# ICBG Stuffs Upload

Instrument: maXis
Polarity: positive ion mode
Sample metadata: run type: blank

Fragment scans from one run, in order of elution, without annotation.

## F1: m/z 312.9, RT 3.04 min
294.9/100 276.9/72 286.9/71 229.1/46 154.9/44 109.1/41 297.9/41 228.9/40 240.9/40 156.9/39 245.4/39 199.1/37 262.5/36 296.5/36 295.5/36 215.9/35 258.9/35 242.9/34 263.9/33 292.9/33 254.5/33 295.9/33 197.9/30 297.8/30 169.7/29 167.0/29 181.1/29 238.9/29 101.5/28 145.1/28 200.4/28 243.9/28 169.1/27 254.9/25 261.9/25 272.9/25

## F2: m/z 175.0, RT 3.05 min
139.0/100 175.0/88 116.9/67 157.0/49 122.9/41 134.0/35 159.0/30 125.0/28 72.7/26 153.0/26 121.0/24 143.0/24 107.0/23 120.9/22 118.9/21 141.0/20 78.9/20 137.4/20 116.0/20 101.1/19 136.0/19 57.0/19 85.8/19 130.1/19 156.8/19 118.0/18 160.7/17 134.9/16 150.9/16 126.9/15 140.9/15 98.0/15 59.7/14 148.9/14 61.9/14 120.9/14

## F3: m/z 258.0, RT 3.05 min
216.9/100 199.4/60 237.9/56 47.4/51 199.0/50 236.9/50 252.9/48 141.1/46 198.9/45 125.0/44 132.0/44 239.0/42 256.0/42 184.0/40 194.9/40 213.1/39 176.9/38 249.0/37 196.9/35 235.9/35 134.9/34 175.0/34 180.9/32 89.0/30 217.9/30 179.0/26 234.9/26 169.3/5

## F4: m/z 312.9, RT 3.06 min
258.9/100 276.9/55 296.9/44 119.1/36 73.9/34 256.9/34 301.9/34 260.9/33 240.4/32 269.9/32 261.0/31 245.9/30 159.0/29 266.9/29 278.9/28 229.0/27 237.9/27 137.1/27 245.9/27 158.9/26 209.9/26 293.2/26 45.3/25 216.9/25 312.9/25 277.9/24 134.9/23 215.9/23 294.9/23 211.0/23 229.9/20 286.9/20 212.9/20 235.9/19 221.7/18 233.9/18

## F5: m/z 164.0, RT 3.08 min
116.0/100 98.0/62 103.3/45 125.0/40 143.0/39 147.0/39 89.0/37 153.0/35 134.0/34 164.0/34 107.0/32 144.0/31 120.9/28 114.5/28 136.0/28 133.6/24 116.9/21 125.8/19 155.0/18 87.0/17 133.9/15 135.9/11 140.9/11 122.4/10 134.9/8 77.6/7 144.5/5

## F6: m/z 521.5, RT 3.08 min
330.5/100 404.5/86 151.0/76 395.5/70 329.5/68 416.8/68 462.0/66 459.0/65 396.8/64 453.9/64 478.0/61 302.5/60 339.5/60 395.5/60 462.3/60 284.4/59 312.5/59 340.0/56 169.0/55 321.9/55 330.0/55 283.5/54 400.8/53 331.1/51 285.9/50 322.9/50 436.3/50 129.9/49 257.0/49 477.9/49 85.4/48 95.0/46 336.9/46 362.8/46 397.9/45 427.9/45

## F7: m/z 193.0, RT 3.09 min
134.9/100 116.9/72 140.0/58 111.5/48 135.9/36

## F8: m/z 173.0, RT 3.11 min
157.0/100 129.5/71 134.9/71 120.9/62 125.0/61 121.0/59 152.9/59 126.6/58 87.0/56 173.0/52 171.0/51 107.0/50 91.2/49 98.0/49 120.9/49 125.0/48 139.0/48 55.5/46 114.0/46 113.9/44 108.4/42 164.0/42 136.9/40 99.0/36 138.9/32 154.8/28

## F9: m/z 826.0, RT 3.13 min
826.0/100 826.0/66 434.6/20 471.9/20 542.7/19 170.0/18 582.9/17 337.9/17 579.3/17 469.9/15 794.0/14 356.9/13 561.9/13 719.8/13 271.0/12 694.0/12 793.9/12 581.9/12 187.0/11 366.9/11 710.7/11 437.9/10 432.0/10 713.6/10 752.7/10 360.9/10 503.8/10 357.5/8 711.4/8 774.6/7 356.2/6 355.9/5 356.5/4 434.6/3

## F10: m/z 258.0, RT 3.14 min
198.9/100 235.0/94 198.9/88 234.9/70 182.9/59 164.0/53 200.9/53 203.0/53 218.9/52 212.9/51 217.0/49 208.4/47 216.9/47 157.9/46 231.5/46 253.0/46 223.4/45 210.9/45 188.0/43 237.0/43 147.0/41 157.9/41 199.9/41 214.1/41 121.0/40 162.9/40 202.0/39 186.9/38 236.9/37 152.1/36 208.9/36 230.9/35 253.0/35 203.9/35 152.0/34 224.9/33

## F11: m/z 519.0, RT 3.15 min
176.0/100 454.0/70 334.3/56 189.9/54 357.5/53 388.8/50 218.5/47 321.9/47 342.9/47 95.0/46 360.9/45 313.9/45 283.5/44 293.9/42 378.5/41 402.8/41 451.5/41 288.4/40 343.8/40 359.4/40 149.9/39 414.9/39 166.0/37 241.9/37 245.9/37 373.0/37 113.7/36 141.4/36 190.0/36 242.9/36 434.0/36 454.9/36 81.1/35 133.0/35 305.5/35 316.9/35

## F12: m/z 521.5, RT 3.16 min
339.5/100 401.8/56 395.5/55 116.9/54 132.2/53 224.9/53 229.1/53 330.0/53 349.5/53 396.8/53 329.5/51 387.0/51 298.9/49 330.6/49 433.9/49 468.8/49 362.9/47 342.9/46 389.8/46 426.8/44 437.3/44 155.0/43 239.0/41 272.1/40 370.3/40 264.5/39 332.4/38 364.4/38 342.9/37 377.0/37 403.9/37 454.9/37 413.9/36 418.9/36 442.8/36 151.0/34

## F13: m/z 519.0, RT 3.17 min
339.5/100 433.9/92 360.9/84 395.5/82 195.9/74 253.9/73 454.9/71 248.9/68 293.3/68 295.9/66 95.0/64 311.5/64 413.9/64 265.5/63 434.8/61 452.9/61 326.8/58 386.5/58 52.7/57 176.0/57 323.0/57 393.9/57 220.5/56 237.0/56 401.3/56 411.7/55 421.3/55 339.9/53 379.8/53 399.8/53 321.0/52 166.0/51 229.9/51 244.0/51 319.9/51 332.9/51

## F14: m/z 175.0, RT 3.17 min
175.0/100 138.9/53 141.0/49 143.0/43 153.5/39 62.2/37 146.0/36 120.9/34 135.1/33 155.0/33 157.0/33 119.9/32 121.9/32 109.5/31 134.5/31 85.3/30 91.7/30 98.0/30 83.1/27 98.5/27 108.4/27 175.0/27 110.2/26 134.0/26 144.2/26 148.9/25 159.0/24 116.0/23 153.0/23 167.1/23 126.0/22 158.0/22 140.9/19 121.2/19 159.5/12 74.0/11

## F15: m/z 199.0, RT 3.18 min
175.0/100 139.0/50 157.0/48 134.9/46 140.0/43 176.0/42 122.9/40 141.0/38 77.6/32 121.0/32 193.0/32 162.0/29 51.6/26 169.0/25 122.0/24 159.0/24 149.0/23 151.0/23 102.3/22 102.2/22 123.6/22 139.0/22 158.0/22 167.0/22 117.2/21 140.2/21 177.0/20 153.0/19 72.2/18 153.0/15 195.0/15 104.6/14 181.1/14 189.0/12

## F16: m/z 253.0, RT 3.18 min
234.9/100 198.9/74 216.9/25 250.9/22 253.0/21 208.9/18 217.4/16 59.0/15 155.0/14 200.9/14 170.4/13 176.9/13 182.9/13 169.0/13 177.4/13 55.0/13 95.6/13 217.9/13 218.9/13 179.4/12 123.1/12 96.4/12 175.0/12 236.9/12 249.4/12 81.5/11 92.8/11 180.9/11 235.0/11 165.9/11 229.1/11 238.0/11 193.9/11 208.9/11 217.9/11 98.0/10

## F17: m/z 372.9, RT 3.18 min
354.9/100 336.9/77 372.9/74 316.9/59 338.7/57 260.9/52 349.5/52 172.9/51 236.9/48 328.9/47 255.0/45 338.9/43 338.9/42 256.9/41 190.0/38 278.9/38 356.9/38 322.9/36 180.1/34 254.9/34 355.7/34 357.3/33 320.9/31 332.9/30 348.9/26 300.9/25 321.2/25 180.9/24 296.9/24 356.5/23 227.9/21 346.9/19 330.3/14 253.9/12 362.9/12

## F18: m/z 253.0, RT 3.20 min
234.9/100 198.9/75 216.9/61 253.0/55 180.9/33 217.4/26 137.9/25 208.9/24 236.9/23 144.4/22 182.9/21 132.1/21 139.0/20 106.0/20 66.6/20 181.4/20 233.0/20 52.4/19 127.1/19 153.0/19 199.9/19 230.9/19 249.0/19 221.9/18 133.1/18 136.9/18 172.4/18 147.5/17 235.0/17 249.4/17 98.0/17 63.3/16 219.0/16 116.0/16 121.1/16 158.5/16

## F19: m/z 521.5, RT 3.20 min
412.6/100 191.0/89 274.5/89 282.5/89 442.5/83 141.1/82 407.5/82 360.9/74 312.5/72 292.5/71 211.9/69 453.5/69 126.8/67 407.3/67 273.5/65 149.9/64 374.4/61 438.8/61 504.9/61 339.5/60 358.9/60 476.8/60 79.0/58 330.0/58 159.0/57 378.8/57 301.9/56 431.9/56 322.9/54 464.8/54 247.9/53 293.9/53 395.3/53 415.9/53 268.9/51 404.8/51

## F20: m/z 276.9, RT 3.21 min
235.0/100 199.0/35 175.0/31 237.0/31 165.0/31 153.9/30 121.0/30 103.1/29 236.0/27 252.9/27 50.6/27 181.0/27 121.6/26 235.9/26 230.9/25 238.9/25 135.0/24 199.1/22 217.0/22 218.9/21 163.9/21 204.9/21 220.9/21 153.0/20 212.9/20 202.9/20 134.9/19 211.9/19 229.1/19 207.1/18 215.1/18 198.9/17 101.0/14 266.9/13 152.1/12 166.0/12

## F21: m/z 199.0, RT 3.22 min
175.0/100 177.0/93 157.0/82 139.0/79 159.0/47 121.0/42 193.0/34 81.3/31 136.9/30 141.0/30 77.6/28 158.0/28 169.0/28 134.9/28 154.0/28 132.9/26 172.6/26 74.6/26 187.0/25 141.9/25 52.9/24 116.9/23 123.0/23 180.9/23 153.0/22 167.0/22 174.9/22 91.6/21 151.5/21 49.2/20 138.3/20 185.2/19 176.0/18 173.6/18 118.2/17 141.0/13

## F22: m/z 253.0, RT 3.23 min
198.9/100 235.0/66 216.9/40 237.0/24 180.9/19 58.8/16 208.9/16 201.9/16 253.0/15 88.1/15 243.9/14 213.9/13 234.7/13 153.0/13 183.9/13 217.9/12 234.6/12 199.9/12 248.9/12 146.0/12 217.9/12 143.1/11 67.7/11 129.1/11 217.2/11 210.2/10 92.6/10 135.0/10 153.0/10 185.9/10 242.4/10 175.0/10 155.6/9 168.9/9 186.9/9 195.8/9

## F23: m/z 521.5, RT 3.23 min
339.5/100 291.5/52 377.7/51 321.5/50 312.8/47 383.9/45 349.0/43 449.3/42 281.2/41 282.5/41 303.9/41 348.5/41 395.5/41 433.9/41 299.9/40 268.9/39 308.9/39 442.7/39 270.9/38 283.4/38 417.8/38 169.0/37 226.5/37 362.9/37 509.9/37 229.9/36 329.5/35 151.0/35 301.9/35 432.8/35 171.0/34 312.5/34 107.7/33 389.8/33 433.0/33 93.0/31

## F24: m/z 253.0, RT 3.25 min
235.0/100 216.9/91 253.0/51 198.9/49 237.9/39 208.9/36 153.0/27 47.6/26 168.9/26 231.9/25 218.9/24 235.0/24 156.7/24 173.0/23 97.3/22 180.9/22 63.1/21 183.9/21 106.8/20 185.9/20 169.0/20 165.0/19 89.5/19 121.0/19 248.9/19 181.9/18 194.9/18 200.9/18 94.5/17 147.9/17 182.9/17 119.5/17 185.9/17 194.9/17 210.9/17 230.9/16

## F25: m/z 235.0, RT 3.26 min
198.9/100 234.9/44 163.9/35 180.9/35 232.0/33 95.9/31 73.1/30 182.9/29 193.0/29 123.6/28 194.9/28 222.9/26 114.0/26 155.0/26 199.9/25 134.9/24 123.0/24 148.9/24 157.0/24 185.0/24 105.0/23 137.6/23 133.0/22 200.9/22 216.0/22 234.9/22 139.5/22 196.9/22 55.9/21 168.1/21 167.9/21 168.9/20 186.9/20 218.9/19 139.0/19 154.9/19

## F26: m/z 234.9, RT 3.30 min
234.9/100 191.9/91 198.9/73 168.9/63 217.0/63 182.9/60 203.0/60 208.9/60 60.8/54 201.9/54 122.2/52 218.9/51 111.8/49 132.9/49 169.0/49 157.0/47 170.0/45 183.9/45 186.9/45 194.9/45 190.1/43 132.9/42 155.0/42 190.9/42 192.9/41 107.4/36 149.9/34 178.9/34 171.9/33 218.9/31 180.9/29 233.1/28 70.7/21 162.2/17 198.8/15 157.8/12

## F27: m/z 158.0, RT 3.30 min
143.0/100 107.0/86 134.0/75 98.0/70 134.9/66 116.9/56 89.0/49 125.5/44 135.0/43 144.0/43 125.0/41 126.0/38 143.5/37 103.0/35 109.4/34 121.0/33 116.0/30 113.1/27 86.7/25 122.4/14 89.1/8

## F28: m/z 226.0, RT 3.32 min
157.0/100 175.0/62 134.9/38 139.0/32 121.0/30 175.0/25 184.9/23 194.0/23 93.9/22 166.4/22 121.0/21 142.1/21 109.7/21 167.0/21 169.9/20 116.9/20 122.1/20 191.9/19 123.0/19 160.9/19 178.9/18 143.8/17 182.9/16 105.0/16 158.0/16 141.0/15 153.0/15 185.0/15 188.0/15 105.0/14 101.9/13 105.1/13 159.0/13 98.0/13 136.9/13 169.9/11

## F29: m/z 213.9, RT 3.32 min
116.9/100 134.0/55 173.0/53 125.5/50 126.0/47 143.0/46 137.0/45 116.0/44 175.0/41 157.0/40 139.0/39 186.0/39 135.0/38 151.0/38 173.0/38 152.9/36 186.3/35 136.9/34 133.0/33 172.0/33 134.9/30 129.0/25 103.1/24 139.0/23 118.8/18 140.1/14 186.5/11 145.4/10 143.0/9

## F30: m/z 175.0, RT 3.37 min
175.0/100 139.0/93 157.0/83 121.0/33 134.9/30 173.0/29 143.0/27 135.0/27 159.0/26 99.9/24 99.7/23 156.0/23 117.0/22 158.0/22 125.0/22 154.9/21 98.0/21 120.9/21 49.1/20 132.1/20 76.7/19 50.6/19 117.9/19 91.7/18 116.0/18 140.0/18 92.7/17 114.0/17 123.0/17 46.4/16 164.0/16 153.0/15 159.0/15 125.2/14 121.9/14 156.4/14

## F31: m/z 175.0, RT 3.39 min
139.0/100 157.0/71 134.9/59 175.0/55 107.7/33 134.0/33 62.4/30 97.8/29 116.5/29 121.3/28 100.0/27 141.0/27 135.9/27 120.9/26 122.9/26 48.7/24 100.0/24 121.0/24 154.9/23 143.0/22 153.0/22 51.0/20 116.0/20 159.0/18 154.2/11 125.0/10

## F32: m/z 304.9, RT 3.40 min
263.9/100 262.9/52 260.9/42 230.9/40 230.0/37 242.9/37 245.9/37 128.1/35 174.9/33 237.9/33 161.0/33 278.9/32 136.9/31 227.9/31 301.9/31 305.2/30 231.4/30 113.7/29 305.1/29 134.9/28 265.9/27 52.4/24 161.2/24 280.9/24 155.9/23 255.9/23 238.9/23 171.6/21 189.0/21 277.5/17 198.9/14

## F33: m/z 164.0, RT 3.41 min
134.0/100 107.0/32 89.5/31 125.0/31 120.9/29 114.0/29 89.0/27 153.0/25 144.9/24 116.0/23 132.9/23 134.5/21 115.0/20 140.0/20 98.0/19 116.9/17 117.7/10 99.8/10 128.9/8 113.0/5

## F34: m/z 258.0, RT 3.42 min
235.0/100 134.0/74 182.9/64 200.9/56 186.9/40 220.9/39 195.9/38 236.0/38 168.1/38 140.7/35 75.2/31 194.9/30 253.0/30 214.9/30 237.0/30 125.0/29 194.0/29 229.9/29 198.9/28 233.0/28 92.6/27 198.9/26 201.9/26 237.9/26 142.9/26 196.9/25 158.9/24 216.9/23 162.9/23 217.0/20 178.9/18 170.0/18 241.0/16 168.9/15 180.4/13 221.2/13

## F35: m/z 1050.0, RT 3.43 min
129.1/100 182.3/66 118.6/45 991.1/37 850.6/36 130.2/34 542.9/34 676.0/34 896.2/31 944.0/31 1050.1/30 1026.0/27 936.5/26 867.6/24 1005.9/24 944.1/23 1006.9/21 1006.0/19 861.5/12 129.1/7

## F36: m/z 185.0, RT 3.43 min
107.0/100 125.0/94 102.0/67 143.0/65 134.0/64 121.0/60 95.9/59 119.9/59 133.9/57 134.5/57 114.5/56 139.0/55 116.0/54 175.0/54 126.0/52 173.0/52 104.9/51 120.9/51 127.9/51 143.5/49 79.1/48 128.0/48 98.0/47 161.0/47 164.0/45 124.8/44 125.5/44 141.0/43 101.0/42 155.0/42 177.0/42 161.0/41 165.0/40 124.9/39 136.3/39 95.8/36

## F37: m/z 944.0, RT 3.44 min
944.0/100 944.1/28 256.5/27 447.7/26 738.2/25 665.3/25 424.5/23 813.7/21 694.8/17 906.6/16 902.0/15 657.3/15 658.7/15 896.4/15 903.0/9 549.0/8 828.6/8 453.0/7 375.9/4

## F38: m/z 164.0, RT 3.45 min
134.0/100 125.0/98 138.0/73 107.0/62 146.5/60 127.8/58 142.0/57 143.0/57 98.0/56 98.0/53 89.0/47 135.5/43 116.9/37 134.9/34 120.4/33 157.0/28 59.6/11 153.5/5

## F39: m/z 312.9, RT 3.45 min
295.9/100 276.9/85 312.9/72 191.9/67 294.9/56 140.9/55 251.9/55 143.5/53 213.9/52 294.9/52 53.5/50 227.9/49 230.4/49 260.9/49 208.9/46 244.8/46 246.9/46 259.9/42 209.1/41 215.9/41 290.9/40 233.9/39 63.7/38 298.9/38 256.9/37 259.9/37 194.4/36 212.9/36 282.9/36 306.8/36 245.9/35 269.9/35 162.9/34 308.9/34 250.9/33 313.0/30

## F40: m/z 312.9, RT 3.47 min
258.9/100 294.9/97 253.9/53 149.8/50 192.1/50 207.0/49 295.9/49 240.9/47 272.9/46 277.9/46 212.9/44 238.9/44 270.4/43 290.9/41 207.9/40 251.9/39 289.9/38 282.9/38 162.9/37 194.9/37 253.0/37 273.9/37 278.9/37 288.9/37 245.4/36 298.9/36 299.8/36 210.9/34 249.9/34 276.1/32 159.1/31 242.9/31 246.9/31 259.9/31 276.9/31 231.0/30
